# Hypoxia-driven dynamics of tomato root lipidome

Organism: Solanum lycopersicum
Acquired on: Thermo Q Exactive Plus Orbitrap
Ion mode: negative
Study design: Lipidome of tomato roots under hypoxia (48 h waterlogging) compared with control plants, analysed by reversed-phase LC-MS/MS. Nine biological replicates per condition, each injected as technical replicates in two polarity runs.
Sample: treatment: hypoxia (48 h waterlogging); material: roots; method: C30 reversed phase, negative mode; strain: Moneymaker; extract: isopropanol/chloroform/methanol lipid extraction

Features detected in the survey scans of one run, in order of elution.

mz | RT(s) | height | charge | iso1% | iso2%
212.8452 | 2025 | 5.6e4 | - | - | -
658.3363 | 2028 | 5.3e4 | - | - | -
185.1176 | 2028 | 4.9e4 | - | - | -
656.3389 | 2033 | 5.7e4 | - | - | -
158.8921 | 2035 | 1.2e5 | - | - | -
113.0232 | 2036 | 3.7e5 | - | - | -
112.9804 | 2036 | 3.3e5 | - | - | -
239.1287 | 2036 | 8.9e4 | - | - | -
173.1175 | 2036 | 8.0e4 | - | - | -
233.1028 | 2036 | 4.9e4 | - | - | -
323.0474 | 2046 | 5.9e4 | - | - | -
112.9976 | 2048 | 9.2e4 | - | - | -
219.8914 | 2051 | 5.1e4 | - | - | -
112.9806 | 2056 | 3.6e5 | - | - | -
158.8921 | 2056 | 1.1e5 | - | - | -
555.4982 | 2057 | 6.9e4 | - | - | -
113.0235 | 2060 | 3.4e5 | - | - | -
369.2429 | 2065 | 4.7e4 | - | - | -
113.0230 | 2069 | 3.7e5 | - | - | -
190.9998 | 2070 | 6.2e4 | - | - | -
527.4668 | 2072 | 8.3e4 | - | - | -
112.9976 | 2077 | 1.0e5 | - | - | -
215.8682 | 2080 | 5.3e4 | - | - | -
211.8457 | 2080 | 5.0e4 | - | - | -
112.9976 | 2082 | 8.1e4 | - | - | -
112.9805 | 2086 | 3.2e5 | - | - | -
113.0235 | 2088 | 3.4e5 | - | - | -
112.9977 | 2093 | 1.0e5 | - | - | -
158.8921 | 2093 | 9.9e4 | - | - | -
112.9723 | 2093 | 5.8e4 | - | - | -
113.0228 | 2103 | 3.4e5 | - | - | -
158.8920 | 2103 | 9.4e4 | - | - | -
138.0185 | 2106 | 4.1e5 | - | - | -
112.9453 | 2112 | 2.9e5 | - | - | -
113.0240 | 2114 | 2.5e5 | - | - | -
103.0386 | 2114 | 2.5e5 | - | - | -
158.8921 | 2116 | 9.1e4 | - | - | -
209.8333 | 2119 | 7.6e4 | - | - | -
537.1623 | 2122 | 4.9e4 | - | - | -
112.9807 | 2127 | 2.8e5 | - | - | -
128.9583 | 2127 | 2.0e5 | - | - | -
353.2124 | 2132 | 2.7e5 | - | - | -
158.8921 | 2132 | 8.3e4 | - | - | -
163.0027 | 2135 | 6.1e4 | - | - | -
113.0236 | 2140 | 3.1e5 | - | - | -
112.9976 | 2143 | 8.3e4 | - | - | -
113.0227 | 2145 | 3.4e5 | - | - | -
112.9801 | 2146 | 3.2e5 | - | - | -
158.8920 | 2150 | 9.0e4 | - | - | -
112.9738 | 2151 | 6.1e4 | - | - | -
112.9805 | 2161 | 3.0e5 | - | - | -
138.0185 | 2163 | 4.3e5 | - | - | -
158.8920 | 2163 | 9.1e4 | - | - | -
100.9447 | 2163 | 7.8e4 | - | - | -
483.1956 | 2163 | 7.2e4 | - | - | -
474.1859 | 2163 | 5.1e4 | - | - | -
112.9458 | 2166 | 3.0e5 | - | - | -
114.9885 | 2168 | 2.3e5 | - | - | -
215.0921 | 2171 | 5.1e4 | - | - | -
384.9355 | 2174 | 4.8e5 | - | - | -
112.9895 | 2176 | 1.5e5 | - | - | -
152.0343 | 2176 | 1.4e5 | - | - | -
158.8920 | 2176 | 9.5e4 | - | - | -
112.9803 | 2179 | 3.3e5 | - | - | -
113.0232 | 2185 | 3.7e5 | - | - | -
111.0074 | 2187 | 7.2e4 | - | - | -
207.1385 | 2189 | 3.2e5 | - | - | -
158.8921 | 2189 | 1.0e5 | - | - | -
112.9721 | 2200 | 5.1e4 | - | - | -
113.0231 | 2208 | 3.7e5 | - | - | -
484.2148 | 2208 | 5.0e4 | - | - | -
438.2094 | 2210 | 2.7e5 | - | - | -
112.9805 | 2211 | 3.2e5 | - | - | -
118.0285 | 2216 | 6.1e4 | - | - | -
158.8921 | 2218 | 1.1e5 | - | - | -
215.0094 | 2218 | 7.0e4 | - | - | -
112.9875 | 2220 | 2.8e5 | - | - | -
193.0346 | 2223 | 5.1e4 | - | - | -
158.8920 | 2224 | 8.9e4 | - | - | -
199.0606 | 2226 | 4.9e4 | - | - | -
158.8920 | 2234 | 1.3e5 | - | - | -
294.1796 | 2236 | 7.2e4 | - | - | -
166.0501 | 2237 | 5.9e4 | - | - | -
103.0386 | 2241 | 2.6e5 | - | - | -
145.0495 | 2242 | 4.7e5 | - | - | -
113.0230 | 2242 | 3.6e5 | - | - | -
112.9919 | 2244 | 6.8e4 | - | - | -
112.9448 | 2247 | 2.9e5 | - | - | -
158.8921 | 2247 | 1.1e5 | - | - | -
112.9713 | 2249 | 6.7e4 | - | - | -
112.9799 | 2255 | 3.2e5 | - | - | -
453.2261 | 2260 | 6.4e4 | - | - | -
385.9388 | 2260 | 5.5e4 | - | - | -
113.0230 | 2262 | 3.9e5 | - | - | -
475.1797 | 2265 | 5.9e4 | - | - | -
112.9802 | 2271 | 3.1e5 | - | - | -
112.9806 | 2271 | 3.1e5 | - | - | -
119.1065 | 2271 | 1.5e5 | - | - | -
112.9976 | 2275 | 9.7e4 | - | - | -
112.9458 | 2276 | 2.9e5 | - | - | -
112.9907 | 2278 | 8.3e4 | - | - | -
306.9193 | 2278 | 5.2e4 | - | - | -
113.0231 | 2281 | 3.8e5 | - | - | -
473.1826 | 2281 | 1.7e5 | - | - | -
212.8451 | 2281 | 4.9e4 | - | - | -
598.1913 | 2283 | 1.2e5 | - | - | -
112.9972 | 2286 | 6.6e4 | - | - | -
247.1186 | 2286 | 5.3e4 | - | - | -
112.9446 | 2288 | 2.9e5 | - | - | -
103.0386 | 2289 | 2.5e5 | - | - | -
497.2524 | 2289 | 6.3e4 | - | - | -
158.8921 | 2291 | 1.0e5 | - | - | -
553.2051 | 2296 | 1.1e5 | - | - | -
112.9928 | 2296 | 5.6e4 | - | - | -
195.0850 | 2296 | 4.9e4 | - | - | -
496.1891 | 2299 | 8.1e4 | - | - | -
112.9456 | 2301 | 3.0e5 | - | - | -
597.1889 | 2301 | 2.9e5 | - | - | -
187.9411 | 2301 | 1.5e5 | - | - | -
225.0612 | 2301 | 8.7e4 | - | - | -
238.9320 | 2302 | 4.3e5 | - | - | -
113.0232 | 2302 | 3.9e5 | - | - | -
116.9195 | 2302 | 3.8e5 | - | - | -
204.9398 | 2302 | 3.7e5 | - | - | -
112.9884 | 2302 | 3.5e5 | - | - | -
232.9297 | 2302 | 3.4e5 | - | - | -
249.9781 | 2302 | 3.1e5 | - | - | -
202.9391 | 2302 | 2.7e5 | - | - | -
198.9411 | 2302 | 2.3e5 | - | - | -
201.9402 | 2302 | 2.2e5 | - | - | -
112.9442 | 2302 | 2.0e5 | - | - | -
200.9395 | 2302 | 1.6e5 | - | - | -
203.9404 | 2302 | 1.5e5 | - | - | -
206.9419 | 2302 | 1.5e5 | - | - | -
303.9136 | 2302 | 9.6e4 | - | - | -
583.1371 | 2302 | 9.0e4 | - | - | -
102.9553 | 2302 | 8.5e4 | - | - | -
224.9990 | 2302 | 5.1e4 | - | - | -
264.9346 | 2304 | 3.2e5 | - | - | -
235.9309 | 2304 | 2.9e5 | - | - | -
114.9885 | 2304 | 2.6e5 | - | - | -
452.9228 | 2304 | 2.1e5 | - | - | -
158.8921 | 2304 | 1.4e5 | - | - | -
520.9105 | 2304 | 1.4e5 | - | - | -
127.0364 | 2304 | 1.3e5 | - | - | -
196.9464 | 2304 | 1.2e5 | - | - | -
157.0108 | 2304 | 8.5e4 | - | - | -
130.9564 | 2304 | 6.7e4 | - | - | -
195.9914 | 2306 | 2.9e5 | - | - | -
157.9000 | 2306 | 2.4e5 | - | - | -
329.9017 | 2306 | 9.7e4 | - | - | -
142.9950 | 2306 | 6.9e4 | - | - | -
178.8875 | 2306 | 6.5e4 | - | - | -
397.8891 | 2306 | 6.2e4 | - | - | -
261.9141 | 2307 | 3.6e5 | - | - | -
260.9163 | 2307 | 3.1e5 | - | - | -
125.9276 | 2307 | 1.9e5 | - | - | -
280.8983 | 2307 | 1.3e5 | - | - | -
262.9118 | 2307 | 9.9e4 | - | - | -
226.9625 | 2307 | 8.0e4 | - | - | -
119.9324 | 2307 | 6.1e4 | - | - | -
162.8924 | 2309 | 5.0e5 | - | - | -
228.9055 | 2309 | 3.8e5 | - | - | -
160.8917 | 2309 | 3.4e5 | - | - | -
312.8365 | 2309 | 3.3e5 | - | - | -
159.8929 | 2309 | 3.2e5 | - | - | -
192.8897 | 2309 | 2.5e5 | - | - | -
161.8930 | 2309 | 2.4e5 | - | - | -
158.8921 | 2309 | 2.0e5 | - | - | -
176.9124 | 2309 | 1.8e5 | - | - | -
116.9678 | 2309 | 1.5e5 | - | - | -
328.8103 | 2309 | 1.5e5 | - | - | -
115.9405 | 2309 | 1.4e5 | - | - | -
144.9274 | 2309 | 1.1e5 | - | - | -
144.9587 | 2309 | 7.9e4 | - | - | -
290.8658 | 2309 | 6.5e4 | - | - | -
143.8979 | 2309 | 5.8e4 | - | - | -
140.8988 | 2309 | 5.8e4 | - | - | -
176.8868 | 2309 | 5.0e4 | - | - | -
188.8870 | 2310 | 5.2e5 | - | - | -
334.8547 | 2310 | 5.1e5 | - | - | -
184.8890 | 2310 | 5.0e5 | - | - | -
187.8881 | 2310 | 4.5e5 | - | - | -
330.8570 | 2310 | 4.2e5 | - | - | -
236.0826 | 2310 | 3.8e5 | 1 | 10 | -
242.9057 | 2310 | 3.8e5 | - | - | -
235.0848 | 2310 | 3.6e5 | 1 | 10 | 38
156.8938 | 2310 | 3.3e5 | - | - | -
335.8561 | 2310 | 3.1e5 | - | - | -
189.8882 | 2310 | 2.7e5 | - | - | -
186.8873 | 2310 | 2.6e5 | - | - | -
101.9227 | 2310 | 2.5e5 | - | - | -
164.8945 | 2310 | 2.0e5 | - | - | -
116.9310 | 2310 | 1.5e5 | - | - | -
116.8865 | 2310 | 1.5e5 | - | - | -
161.9176 | 2310 | 1.5e5 | - | - | -
246.8236 | 2310 | 1.4e5 | - | - | -
146.8974 | 2310 | 9.3e4 | - | - | -
159.9819 | 2310 | 8.9e4 | - | - | -
243.9058 | 2310 | 8.8e4 | - | - | -
